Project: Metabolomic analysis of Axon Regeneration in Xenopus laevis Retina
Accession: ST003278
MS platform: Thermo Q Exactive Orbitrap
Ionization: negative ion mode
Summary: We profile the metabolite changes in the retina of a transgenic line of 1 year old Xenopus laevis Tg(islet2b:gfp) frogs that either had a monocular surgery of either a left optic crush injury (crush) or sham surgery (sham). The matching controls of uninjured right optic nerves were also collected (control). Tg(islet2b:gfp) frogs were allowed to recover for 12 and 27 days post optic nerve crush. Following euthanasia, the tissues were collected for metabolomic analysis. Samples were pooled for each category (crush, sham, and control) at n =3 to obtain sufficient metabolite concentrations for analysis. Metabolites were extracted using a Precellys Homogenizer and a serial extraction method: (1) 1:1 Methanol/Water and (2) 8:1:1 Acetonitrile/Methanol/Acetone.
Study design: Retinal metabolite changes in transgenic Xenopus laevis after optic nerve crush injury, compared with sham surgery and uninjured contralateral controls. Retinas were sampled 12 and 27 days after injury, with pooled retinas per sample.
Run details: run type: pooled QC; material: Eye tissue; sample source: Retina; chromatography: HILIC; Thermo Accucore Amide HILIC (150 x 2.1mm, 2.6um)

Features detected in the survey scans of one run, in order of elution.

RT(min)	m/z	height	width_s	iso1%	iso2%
3.27	329.1313	1.0e4	6	-	-
3.27	226.9961	7.8e3	8	-	-
3.27	227.1299	7.7e3	27	-	-
3.27	218.1028	7.6e3	5	-	-
3.27	162.0413	6.7e3	20	-	-
3.27	118.9296	6.2e3	7	-	-
3.27	486.0682	5.7e3	10	-	-
3.27	71.0125	5.4e3	9	-	-
3.27	145.9487	5.2e3	8	-	-
3.27	265.9507	4.9e3	7	-	-
3.29	107.9926	6.6e4	5	-	-
3.31	156.0557	5.3e4	4	-	-
3.31	850.5605	1.0e4	16	49	-
3.31	185.0214	8.8e3	20	-	-
3.31	116.0341	5.5e3	15	-	-
3.33	234.9873	2.1e4	9	-	-
3.33	265.0191	1.6e4	9	-	-
3.33	261.1437	1.2e4	14	-	-
3.33	195.0503	1.1e4	12	-	-
3.33	89.0231	1.0e4	19	-	-
3.33	152.0285	1.0e4	12	-	-
3.33	218.0885	1.0e4	7	-	-
3.33	236.9843	6.7e3	10	-	-
3.33	263.0384	5.3e3	10	-	-
3.34	138.8591	5.0e4	9	-	-
3.34	159.8684	3.1e4	7	-	-
3.34	135.9699	3.0e4	5	-	-
3.34	214.0212	1.3e4	12	-	-
3.34	144.0557	5.1e3	18	-	-
3.34	159.8442	4.8e3	8	-	-
3.34	339.1814	4.0e3	12	-	-
3.34	248.9243	4.0e3	9	-	-
3.36	137.0081	4.0e4	4	-	-
3.36	112.9822	2.0e4	13	-	-
3.36	102.9555	1.8e4	4	-	-
3.36	87.7198	1.1e4	4	-	-
3.36	87.7209	8.7e3	8	-	-
3.36	98.9055	6.9e3	7	-	-
3.36	233.0066	5.9e3	13	-	-
3.36	163.0045	3.8e3	9	-	-
3.36	325.1072	3.7e3	12	-	-
3.38	189.0161	3.8e3	16	-	-
3.40	114.9886	1.3e4	10	-	-
3.41	776.5447	6.3e3	18	-	-
3.43	172.0563	9.1e3	6	-	-
3.45	146.9650	2.6e4	5	-	-
3.45	174.0876	2.5e4	25	-	-
3.45	172.0265	1.7e4	12	-	-
3.45	172.1471	1.6e4	15	-	-
3.45	91.0254	1.5e4	13	-	-
3.45	138.0185	1.4e4	14	-	-
3.45	188.9323	1.3e4	5	-	-
3.45	136.9087	1.2e4	5	-	-
3.45	91.0140	1.1e4	5	-	-
3.45	181.8991	1.0e4	7	-	-
3.45	132.8693	9.9e3	5	-	-
3.45	804.5762	9.4e3	21	-	-
3.45	172.1277	8.6e3	12	-	-
3.45	288.0875	8.5e3	7	-	-
3.45	172.1001	8.4e3	21	-	-
3.45	90.9866	7.6e3	10	-	-
3.45	129.0182	6.7e3	29	-	-
3.45	137.0233	6.1e3	32	-	-
3.45	87.7161	5.4e3	24	-	-
3.45	188.8968	5.1e3	17	-	-
3.45	260.0387	4.8e3	15	-	-
3.47	138.8591	7.3e4	7	-	-
3.47	156.0558	6.9e4	5	11	-
3.47	159.8685	5.0e4	8	-	-
3.47	135.9699	4.7e4	8	-	-
3.47	180.8988	4.0e4	7	-	-
3.47	179.9020	3.7e4	13	-	-
3.47	126.9347	3.2e4	86	-	-
3.47	164.0038	2.2e4	8	-	-
3.47	172.0943	2.2e4	13	-	-
3.47	150.9460	1.7e4	10	-	-
3.47	172.1112	1.7e4	8	-	-
3.47	121.0032	9.7e3	6	-	-
3.47	201.1158	6.8e3	20	-	-
3.48	218.0873	1.5e4	20	-	-
3.48	433.2358	1.3e4	9	-	-
3.48	172.1490	1.1e4	13	-	-
3.48	165.9021	1.0e4	12	-	-
3.48	87.7198	9.2e3	14	-	-
3.48	187.0046	9.0e3	9	-	-
3.48	91.8756	7.1e3	4	-	-
3.48	152.9245	6.8e3	9	-	-
3.48	789.4544	6.8e3	10	-	-
3.48	194.9236	6.7e3	17	-	-
3.48	302.0283	6.5e3	13	-	-
3.48	84.9893	6.0e3	18	-	-
3.48	126.9211	5.7e3	10	-	-
3.48	218.1294	5.3e3	29	-	-
3.48	299.8661	5.2e3	19	-	-
3.48	87.7222	4.6e3	15	-	-
3.48	118.9913	4.5e3	12	-	-
3.48	157.0633	4.5e3	13	-	-
3.50	105.0181	7.3e4	20	8	-
3.50	107.9926	7.3e4	14	-	-
3.50	137.0081	4.0e4	9	-	-
